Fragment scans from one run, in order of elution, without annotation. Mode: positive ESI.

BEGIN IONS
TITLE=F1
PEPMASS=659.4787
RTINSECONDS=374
227.2010 100
659.4796 24
641.4481 16
228.2046 16
133.0858 8
89.0591 6
642.4504 6
177.1125 4
221.1378 2
END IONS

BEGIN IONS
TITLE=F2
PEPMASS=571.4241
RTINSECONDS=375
227.2011 100
228.2051 15
553.3953 14
571.4256 10
133.0862 6
554.3989 5
89.0592 4
177.1124 3
END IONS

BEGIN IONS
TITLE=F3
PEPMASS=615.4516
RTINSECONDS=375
227.2010 100
615.4515 20
597.4214 18
228.2046 17
598.4229 6
133.0860 6
89.0594 5
177.1122 4
END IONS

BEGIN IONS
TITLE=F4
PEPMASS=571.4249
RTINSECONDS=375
227.2010 100
228.2047 15
553.3945 15
571.4247 9
133.0858 5
554.3987 5
89.0592 4
END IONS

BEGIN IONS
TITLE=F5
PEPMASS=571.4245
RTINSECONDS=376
227.2011 100
228.2046 15
553.3953 14
571.4241 9
554.3987 5
89.0595 4
133.0857 4
177.1122 2
END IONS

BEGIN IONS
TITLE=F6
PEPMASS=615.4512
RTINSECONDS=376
227.2009 100
228.2041 16
597.4211 14
615.4518 14
598.4246 5
133.0857 5
89.0597 4
177.1125 2
553.3946 2
END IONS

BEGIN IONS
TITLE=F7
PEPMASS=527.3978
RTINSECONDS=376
227.2009 100
509.3688 17
228.2043 15
527.3983 5
510.3724 4
133.0857 3
89.0594 3
END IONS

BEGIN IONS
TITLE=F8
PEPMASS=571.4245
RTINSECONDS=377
227.2006 100
228.2042 18
553.3947 16
571.4244 10
89.0585 5
554.3989 5
133.0857 5
177.1113 3
229.2066 2
END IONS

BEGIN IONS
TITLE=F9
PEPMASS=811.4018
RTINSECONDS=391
811.4079 100
809.4305 48
751.3858 21
809.5152 13
752.3974 12
631.3459 11
749.4059 10
571.3221 10
451.2805 9
511.3127 9
691.3672 8
629.3652 8
159.1190 6
807.4778 5
143.0839 5
509.3296 5
101.0618 5
185.1383 4
689.3876 4
145.0987 4
369.2838 4
807.9836 4
END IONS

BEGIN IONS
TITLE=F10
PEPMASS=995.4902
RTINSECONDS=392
995.4829 100
695.3809 11
937.4644 11
815.4117 11
755.4027 8
991.5927 7
876.4437 7
181.1049 6
516.3203 6
936.4707 6
575.3383 5
903.5546 5
935.4685 5
816.4387 5
875.4491 5
993.5484 5
991.5213 5
197.1349 4
307.2632 4
635.3495 4
247.1511 4
433.3166 4
END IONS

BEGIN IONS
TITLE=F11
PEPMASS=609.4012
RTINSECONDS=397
151.0756 100
175.0757 57
191.1061 35
217.0869 27
433.3635 24
609.3990 22
291.0860 20
434.3737 18
499.3775 16
498.3793 15
573.3679 14
247.0957 11
415.3583 10
171.1368 10
273.0735 9
143.1055 9
325.2729 9
551.3150 9
607.3738 8
205.1204 8
89.0585 7
247.2054 7
END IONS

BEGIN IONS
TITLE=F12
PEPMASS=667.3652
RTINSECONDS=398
667.3694 100
227.2010 54
607.3462 22
665.3853 16
547.3299 14
487.3049 11
664.4174 8
608.3454 8
325.2746 7
664.3788 6
133.0848 6
605.3711 6
221.1363 5
177.1126 5
307.2633 5
548.3246 5
89.0574 5
228.2007 5
545.3479 4
427.2904 3
283.2639 3
367.2693 3
END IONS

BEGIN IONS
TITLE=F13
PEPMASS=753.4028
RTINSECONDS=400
753.4032 100
750.4663 36
749.4635 36
751.4282 34
751.4731 32
693.3895 26
513.3164 15
89.0598 15
573.3447 13
453.2947 12
325.2779 11
633.3587 10
691.3878 8
199.1433 7
307.2617 7
635.3559 6
694.3906 6
131.0873 5
634.3673 5
632.3916 5
571.3577 4
135.1138 4
END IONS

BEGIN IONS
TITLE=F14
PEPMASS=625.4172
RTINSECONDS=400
622.0291 100
623.0315 25
227.2012 20
540.0072 6
245.9392 4
289.9433 4
475.9944 4
477.9884 4
558.0179 3
228.2018 3
393.9702 3
413.9769 3
351.9590 3
287.9478 3
415.9764 3
247.9334 2
274.9328 2
246.9244 2
133.0883 2
243.9427 2
267.9427 2
END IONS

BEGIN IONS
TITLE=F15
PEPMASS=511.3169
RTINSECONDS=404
227.2003 100
511.3174 82
255.2313 59
228.2036 20
256.2333 14
89.0601 8
133.0850 8
117.0879 4
509.3255 3
254.1430 3
177.1106 3
210.1158 3
123.1158 3
465.3356 3
500.8327 2
315.2003 2
131.0703 2
508.3726 2
END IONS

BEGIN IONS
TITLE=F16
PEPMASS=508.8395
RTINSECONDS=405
227.2004 100
255.2316 76
507.2935 12
228.2054 12
256.2360 11
89.0592 8
133.0894 5
211.2109 4
500.3219 4
177.1170 4
506.3328 4
500.8327 3
395.2333 3
450.2798 3
337.2190 3
493.3459 2
177.0922 2
188.1039 2
117.0891 2
END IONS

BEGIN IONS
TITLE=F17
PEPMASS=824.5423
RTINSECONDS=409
824.5432 100
820.5922 3
255.2316 3
256.2359 2
595.3329 2
END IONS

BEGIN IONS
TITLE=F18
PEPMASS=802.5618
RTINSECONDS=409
255.2326 100
256.2346 15
802.5610 7
133.0853 7
89.0589 7
177.1125 6
257.2400 3
221.1386 3
387.3103 2
END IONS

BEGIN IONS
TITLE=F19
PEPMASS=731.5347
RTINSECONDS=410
255.2322 100
256.2355 19
731.5353 15
713.5065 6
133.0853 5
89.0593 5
714.5084 2
507.2801 2
177.1130 2
END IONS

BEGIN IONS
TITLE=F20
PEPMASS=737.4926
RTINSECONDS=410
735.4868 100
737.4935 10
END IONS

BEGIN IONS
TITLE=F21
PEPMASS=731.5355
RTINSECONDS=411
255.2325 100
731.5353 33
256.2358 17
713.5045 13
89.0593 6
133.0858 5
714.5081 5
507.2775 3
177.1118 3
END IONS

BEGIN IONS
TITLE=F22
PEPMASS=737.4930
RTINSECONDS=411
735.4872 100
737.4933 11
END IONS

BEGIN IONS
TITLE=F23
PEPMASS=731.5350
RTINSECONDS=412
255.2327 100
731.5355 18
256.2355 16
713.5069 8
133.0853 6
89.0594 4
177.1136 4
714.5059 3
257.2388 2
END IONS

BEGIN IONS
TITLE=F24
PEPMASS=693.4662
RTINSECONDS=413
691.4612 100
693.4669 10
END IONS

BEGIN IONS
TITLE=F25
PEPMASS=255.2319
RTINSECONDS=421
255.2287 100
214.2568 35
95.0839 33
144.1425 27
88.0725 24
179.1448 23
123.1143 16
END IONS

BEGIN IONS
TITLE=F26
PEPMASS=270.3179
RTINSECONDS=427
270.3167 100
253.2130 7
153.1263 6
END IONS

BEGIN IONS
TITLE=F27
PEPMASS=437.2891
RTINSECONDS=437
437.2904 100
98.9827 51
435.3093 18
89.0584 11
317.2420 9
377.2641 9
270.2513 8
239.1530 8
435.3661 7
357.8111 7
267.1786 7
81.0680 6
241.1512 6
267.1324 6
378.2632 6
161.1336 6
184.0457 6
320.2072 5
435.7202 5
151.0989 5
393.3112 5
177.1181 5
END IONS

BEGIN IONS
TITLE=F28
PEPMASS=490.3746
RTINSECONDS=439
283.2643 100
284.2698 26
488.2927 16
171.1387 15
488.3642 13
487.3275 12
89.0575 12
488.3251 12
133.0839 11
239.1520 10
377.2019 9
233.0738 8
155.0979 8
172.1403 7
115.0725 7
199.1625 7
239.2305 7
83.0830 6
87.0452 6
184.1029 6
166.0950 5
177.1109 5
END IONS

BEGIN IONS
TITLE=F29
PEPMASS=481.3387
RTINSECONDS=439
283.2641 100
133.0855 35
89.0591 17
284.2676 15
177.1100 13
134.0900 5
239.2422 5
95.0856 5
175.0997 4
479.3343 4
240.2409 3
397.2500 3
285.2637 3
238.8036 2
131.0713 2
459.2819 2
283.1720 2
END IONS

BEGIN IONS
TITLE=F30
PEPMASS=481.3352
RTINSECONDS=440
283.2628 100
284.2688 18
133.0845 12
89.0597 12
177.1123 11
239.2320 5
265.1628 4
155.1008 4
285.2691 4
199.1213 3
470.3090 3
171.1399 3
83.0858 2
90.0609 2
175.0994 2
353.2223 2
END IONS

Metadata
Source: Homo sapiens
Acquired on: maXis impact HD
Preparation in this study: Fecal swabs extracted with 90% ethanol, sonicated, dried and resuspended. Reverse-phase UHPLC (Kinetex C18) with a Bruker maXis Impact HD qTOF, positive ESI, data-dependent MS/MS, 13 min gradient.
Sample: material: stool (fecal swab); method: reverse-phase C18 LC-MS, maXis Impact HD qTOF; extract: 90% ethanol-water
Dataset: American Gut Phase 1 - Metabolomics
